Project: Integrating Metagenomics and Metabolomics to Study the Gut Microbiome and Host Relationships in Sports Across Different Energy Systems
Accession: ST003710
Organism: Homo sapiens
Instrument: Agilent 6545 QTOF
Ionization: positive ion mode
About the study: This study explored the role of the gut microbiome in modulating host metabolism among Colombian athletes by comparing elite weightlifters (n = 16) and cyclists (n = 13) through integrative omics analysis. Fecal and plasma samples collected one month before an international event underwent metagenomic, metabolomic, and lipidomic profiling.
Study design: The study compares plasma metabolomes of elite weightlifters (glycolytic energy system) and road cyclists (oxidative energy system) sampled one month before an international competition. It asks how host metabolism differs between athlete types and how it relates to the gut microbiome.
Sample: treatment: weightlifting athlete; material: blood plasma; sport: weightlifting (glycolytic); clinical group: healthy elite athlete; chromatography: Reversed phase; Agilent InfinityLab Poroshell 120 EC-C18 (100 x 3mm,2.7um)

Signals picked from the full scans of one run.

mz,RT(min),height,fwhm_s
609.228,11.19,3.4e3,6
633.229,11.19,2.9e3,4
630.297,11.19,2.3e3,4
640.284,11.19,1.8e3,5
639.263,11.19,1.6e3,4
786.656,11.19,1.6e3,9
682.290,11.20,3.6e3,4
658.292,11.20,3.2e3,4
654.295,11.20,2.9e3,4
711.243,11.20,2.5e3,5
923.061,11.20,2.1e3,5
687.245,11.20,1.9e3,11
472.343,11.20,1.9e3,3
677.216,11.20,1.7e3,4
222.113,11.20,1.4e3,27
496.340,11.22,4.2e3,5
93.956,11.24,1.4e3,6
99.948,11.25,5.0e3,14
284.332,11.25,1.4e3,8
315.196,11.27,7.7e3,5
337.177,11.27,3.0e3,5
133.101,11.27,3.0e3,5
189.091,11.27,2.4e3,4
281.051,11.27,1.8e3,4
102.947,11.27,1.3e3,10
221.153,11.27,1.2e3,5
570.357,11.29,8.2e3,3
242.285,11.29,4.7e3,5
468.345,11.29,3.2e3,4
105.070,11.29,2.7e3,14
332.332,11.30,4.5e3,6
478.294,11.30,3.5e3,4
84.937,11.30,1.2e3,9
454.293,11.32,8.1e3,5
313.274,11.32,7.3e3,10
122.054,11.32,1.4e3,5
107.085,11.32,1.2e3,10
186.222,11.34,1.7e3,10
520.384,11.35,5.4e3,10
805.556,11.35,2.3e3,19
530.323,11.35,1.3e3,8
689.560,11.35,1.1e3,17
542.322,11.37,5.1e3,4
619.254,11.37,1.8e3,7
523.349,11.37,1.7e3,5
813.682,11.37,1.1e3,18
522.797,11.38,6.6e3,5
770.464,11.38,6.5e3,4
240.100,11.38,4.7e3,5
258.110,11.38,4.7e3,4
1029.628,11.38,4.7e3,3
1017.638,11.38,4.5e3,4
1035.639,11.38,4.3e3,4
1075.600,11.38,4.2e3,4
524.300,11.38,4.1e3,5
841.342,11.38,3.7e3,5
580.293,11.38,3.6e3,6
566.307,11.38,3.4e3,6
515.314,11.38,2.9e3,4
564.314,11.38,2.8e3,5
1091.597,11.38,2.6e3,4
613.419,11.38,2.6e3,5
507.325,11.38,2.5e3,5
591.262,11.38,2.4e3,6
525.301,11.38,2.4e3,3
759.629,11.38,1.7e3,10
552.262,11.38,1.6e3,5
1068.585,11.38,1.5e3,4
863.322,11.38,1.5e3,7
862.434,11.38,1.3e3,5
277.216,11.38,1.2e3,20
459.249,11.40,6.3e3,5
166.063,11.40,4.0e3,5
663.245,11.40,2.6e3,6
805.319,11.40,2.1e3,6
578.256,11.40,2.0e3,6
830.498,11.40,1.6e3,6
588.235,11.40,1.6e3,6
600.259,11.40,1.6e3,7
80.940,11.40,1.5e3,15
555.292,11.40,1.4e3,6
1090.593,11.40,1.4e3,4
212.053,11.40,1.2e3,10
585.229,11.42,6.5e3,7
528.309,11.42,4.3e3,4
618.247,11.42,3.7e3,7
579.264,11.42,3.5e3,6
634.292,11.42,2.7e3,7
606.296,11.42,2.6e3,9
616.286,11.42,2.3e3,6
820.526,11.42,1.5e3,8
601.245,11.42,1.2e3,6
804.552,11.43,4.3e3,19
780.553,11.43,3.4e3,10
506.363,11.43,3.2e3,4
327.078,11.43,2.1e3,4
643.185,11.43,1.2e3,9
225.132,11.43,1.1e3,8
568.339,11.45,3.4e3,5
372.311,11.45,1.5e3,5
425.344,11.45,1.1e3,6
302.020,11.47,2.5e3,13
67.998,11.47,1.2e3,11
592.337,11.48,3.1e3,4
605.312,11.48,1.9e3,4
346.009,11.48,1.5e3,25
339.346,11.48,1.4e3,14
121.101,11.48,1.1e3,11
339.291,11.50,1.3e3,4
119.086,11.52,3.1e3,10
239.164,11.53,6.1e3,4
179.143,11.53,3.8e3,6
100.957,11.53,2.7e3,19
209.154,11.53,2.2e3,5
332.349,11.53,1.5e3,7
344.352,11.53,1.5e3,4
256.300,11.55,1.7e3,8
211.133,11.57,5.7e3,5
338.342,11.57,4.8e3,13
109.101,11.57,1.6e3,19
135.044,11.58,4.9e3,27
179.108,11.58,1.2e3,6
121.072,11.58,1.2e3,17
436.283,11.60,2.6e3,5
106.992,11.60,1.3e3,10
759.630,11.60,1.3e3,11
504.309,11.62,6.3e3,4
225.185,11.62,1.7e3,6
770.609,11.62,1.2e3,8
122.054,11.62,1.1e3,14
579.264,11.63,2.8e3,3
949.626,11.63,2.2e3,4
193.122,11.63,1.5e3,7
754.991,11.65,6.2e3,6
598.266,11.65,4.0e3,9
550.260,11.65,3.1e3,7
352.186,11.65,1.9e3,6
81.938,11.65,1.7e3,13
762.979,11.67,7.4e3,5
1010.645,11.67,6.7e3,5
166.062,11.67,5.0e3,5
552.260,11.67,4.2e3,8
613.419,11.67,4.1e3,7
312.029,11.67,2.8e3,6
1017.131,11.67,2.5e3,5
497.047,11.67,2.4e3,7
508.822,11.67,2.3e3,7
770.514,11.67,1.6e3,7
599.440,11.68,8.2e3,6
507.324,11.68,5.3e3,6
1044.140,11.68,4.1e3,4
1091.599,11.68,3.7e3,6
1043.135,11.68,3.5e3,4
240.100,11.68,3.2e3,5
314.031,11.68,3.1e3,5
567.263,11.68,2.8e3,6
267.647,11.68,2.4e3,4
897.693,11.68,2.3e3,4
237.993,11.68,1.8e3,4
316.025,11.68,1.8e3,4
592.265,11.68,1.6e3,8
148.533,11.68,1.4e3,6
256.023,11.68,1.4e3,7
548.306,11.68,1.4e3,4
796.972,11.68,1.3e3,4
1014.157,11.70,4.6e3,5
1063.671,11.70,4.1e3,4
450.358,11.70,3.4e3,4
1028.165,11.70,3.4e3,4
580.291,11.70,3.3e3,9
600.263,11.70,2.3e3,8
781.953,11.70,2.1e3,7
782.956,11.70,2.0e3,5
1029.122,11.70,1.9e3,6
1042.588,11.70,1.7e3,6
798.422,11.70,1.4e3,6
1069.598,11.70,1.3e3,5
783.338,11.70,1.2e3,9
459.249,11.71,7.3e3,9
1035.638,11.71,6.6e3,8
841.342,11.71,5.2e3,9
1017.685,11.71,5.1e3,4
568.338,11.71,4.9e3,9
1074.597,11.71,4.8e3,7
564.316,11.71,3.3e3,9
765.987,11.71,2.8e3,3
688.328,11.71,1.9e3,4
554.256,11.71,1.5e3,6
593.263,11.71,1.5e3,9
578.256,11.71,1.4e3,10
781.494,11.71,1.3e3,5
509.344,11.71,1.2e3,6
402.357,11.73,7.5e3,9
480.310,11.73,6.6e3,5
339.291,11.73,4.3e3,4
579.263,11.73,2.5e3,6
533.787,11.73,2.3e3,9
805.318,11.73,1.9e3,4
830.497,11.73,1.5e3,6
87.924,11.73,1.4e3,16
863.323,11.73,1.4e3,11
1039.666,11.73,1.2e3,9
787.659,11.73,1.1e3,7
602.275,11.73,1.1e3,5
585.229,11.75,4.8e3,6
634.292,11.75,4.3e3,6
663.245,11.75,4.2e3,6
341.269,11.75,3.9e3,4
618.249,11.75,3.5e3,6
606.297,11.75,3.1e3,6
601.247,11.75,2.7e3,4
653.217,11.75,2.4e3,5
616.287,11.75,2.3e3,4
643.187,11.75,1.9e3,5
655.215,11.75,1.6e3,5
684.274,11.75,1.4e3,3
283.263,11.75,1.3e3,14
89.940,11.75,1.2e3,7
85.943,11.76,2.0e3,35
748.541,11.76,1.4e3,8
704.516,11.78,2.2e3,8
230.248,11.78,1.5e3,7
271.320,11.78,1.4e3,11
184.099,11.80,4.8e3,5
621.274,11.80,4.4e3,5
820.525,11.80,2.7e3,6
485.264,11.80,2.2e3,3
286.311,11.80,2.1e3,5
534.354,11.80,2.0e3,4
605.278,11.80,1.4e3,6
617.279,11.80,1.4e3,5
566.321,11.80,1.4e3,6
642.301,11.80,1.4e3,5
565.326,11.80,1.4e3,4
1041.645,11.80,1.4e3,6
669.203,11.80,1.3e3,4
867.357,11.80,1.1e3,4
590.332,11.80,1.1e3,4
240.269,11.81,5.2e3,6
611.246,11.81,3.8e3,5
644.262,11.81,3.2e3,4
660.490,11.81,2.7e3,5
184.111,11.81,2.3e3,6
504.345,11.81,2.0e3,7
689.261,11.81,1.9e3,4
882.493,11.81,1.2e3,14
616.465,11.83,3.0e3,6
228.269,11.83,1.7e3,20
195.122,11.83,1.3e3,18
572.437,11.85,2.8e3,8
105.935,11.85,1.9e3,44
316.284,11.85,1.8e3,5
346.009,11.85,1.7e3,17
128.950,11.85,1.3e3,16
528.411,11.86,2.7e3,9
592.338,11.86,2.5e3,4
89.060,11.86,1.3e3,12
72.946,11.86,1.2e3,17
135.044,11.88,5.8e3,20
484.385,11.88,3.2e3,6
498.321,11.88,1.9e3,6
335.279,11.88,1.9e3,4
161.096,11.88,1.9e3,9
581.310,11.90,4.4e3,6
333.147,11.90,2.0e3,4
396.334,11.90,1.5e3,5
369.352,11.90,1.4e3,12
423.332,11.90,1.2e3,10
440.359,11.91,1.7e3,11
379.305,11.91,1.7e3,8
140.068,11.91,1.3e3,14
540.367,11.95,8.3e3,5
372.347,11.95,4.1e3,5
440.314,11.95,3.5e3,5
447.347,11.95,2.2e3,4
117.935,11.95,1.3e3,18
219.175,11.96,2.8e3,4
227.201,11.96,1.4e3,27
339.290,11.98,8.3e3,5
428.374,11.98,5.0e3,4
502.291,11.98,3.8e3,5
78.997,11.98,2.6e3,21
547.160,11.98,1.9e3,6
462.296,11.98,1.6e3,5
904.476,11.98,1.2e3,16
207.174,12.00,2.2e3,5
122.054,12.00,1.6e3,28
149.060,12.00,1.3e3,18
660.307,12.01,2.9e3,10
679.232,12.01,2.2e3,12
132.103,12.01,1.5e3,7
688.486,12.01,1.2e3,23
611.244,12.03,3.8e3,10
644.264,12.03,3.2e3,11
627.261,12.03,2.8e3,10
613.244,12.03,1.9e3,10
831.334,12.03,1.8e3,8
669.202,12.03,1.7e3,11
785.650,12.03,1.7e3,33
485.264,12.04,5.8e3,6
572.372,12.04,5.8e3,5
1027.672,12.04,4.0e3,5
624.282,12.04,3.0e3,6
590.329,12.04,2.6e3,5
605.278,12.04,2.2e3,9
581.277,12.04,2.1e3,6
775.011,12.04,2.0e3,4
714.344,12.04,2.0e3,5
642.301,12.04,1.5e3,8
959.644,12.04,1.5e3,4
1057.623,12.04,1.5e3,4
549.314,12.06,5.6e3,4
1081.659,12.06,5.3e3,4
125.000,12.06,5.2e3,5
1087.670,12.06,5.0e3,4
548.813,12.06,4.8e3,4
578.276,12.06,4.8e3,6
867.359,12.06,4.7e3,6
1035.692,12.06,4.2e3,4
1034.688,12.06,4.0e3,4
1017.688,12.06,3.9e3,4
809.490,12.06,3.6e3,4
794.515,12.06,3.5e3,4
541.330,12.06,3.5e3,5
258.111,12.06,3.3e3,6
617.279,12.06,3.2e3,6
576.276,12.06,3.2e3,6
579.276,12.06,3.1e3,3
606.308,12.06,3.1e3,7
1026.697,12.06,2.9e3,4
689.262,12.06,2.8e3,10
533.340,12.06,2.8e3,6
639.436,12.06,2.6e3,5
580.273,12.06,2.4e3,7
577.278,12.06,2.4e3,5
534.338,12.06,2.3e3,5
789.992,12.06,2.1e3,4
820.477,12.06,1.9e3,4
529.314,12.06,1.8e3,5
802.002,12.06,1.8e3,4
604.271,12.06,1.7e3,9
559.803,12.06,1.7e3,5
1094.615,12.06,1.7e3,4
809.352,12.06,1.6e3,5
925.119,12.06,1.4e3,4
889.340,12.06,1.4e3,8
593.280,12.06,1.4e3,7
626.280,12.06,1.3e3,5
240.099,12.06,1.2e3,11
940.600,12.06,1.1e3,5
564.324,12.08,8.3e3,6
774.008,12.08,2.2e3,4
596.372,12.08,1.9e3,4
612.249,12.08,1.7e3,8
822.537,12.08,1.3e3,21
612.323,12.08,1.2e3,6
518.302,12.09,4.0e3,4
1026.657,12.09,2.8e3,5
1054.607,12.09,2.4e3,4
632.313,12.09,2.2e3,11
600.432,12.09,1.5e3,13
556.407,12.09,1.5e3,9
660.236,12.09,1.1e3,12
618.293,12.11,1.6e3,4
796.525,12.11,1.6e3,10
262.144,12.11,1.5e3,4
644.458,12.11,1.4e3,21
121.028,12.13,1.9e3,6
417.337,12.13,1.6e3,4
119.086,12.14,2.6e3,10
415.361,12.14,1.3e3,6
530.323,12.18,3.3e3,5
298.367,12.18,1.5e3,8
770.568,12.18,1.4e3,8
392.314,12.18,1.4e3,6
76.943,12.18,1.2e3,6
299.162,12.19,5.0e3,5
105.033,12.19,4.7e3,11
421.233,12.19,3.1e3,5
365.135,12.19,2.6e3,9
163.075,12.21,5.3e3,13
787.662,12.21,1.4e3,28
548.371,12.23,7.4e3,5
523.402,12.23,3.4e3,6
394.328,12.24,1.6e3,5
532.338,12.26,5.8e3,5
511.384,12.26,3.4e3,7
594.355,12.26,2.5e3,4
548.313,12.26,1.4e3,6
302.019,12.28,2.7e3,21
165.054,12.28,1.4e3,9
416.372,12.29,1.8e3,7
117.935,12.29,1.4e3,32
112.099,12.29,1.1e3,19
452.374,12.31,4.1e3,4
466.330,12.31,2.1e3,4
219.174,12.31,1.8e3,4
358.369,12.33,4.5e3,5
414.358,12.33,2.8e3,5
385.380,12.34,2.5e3,6
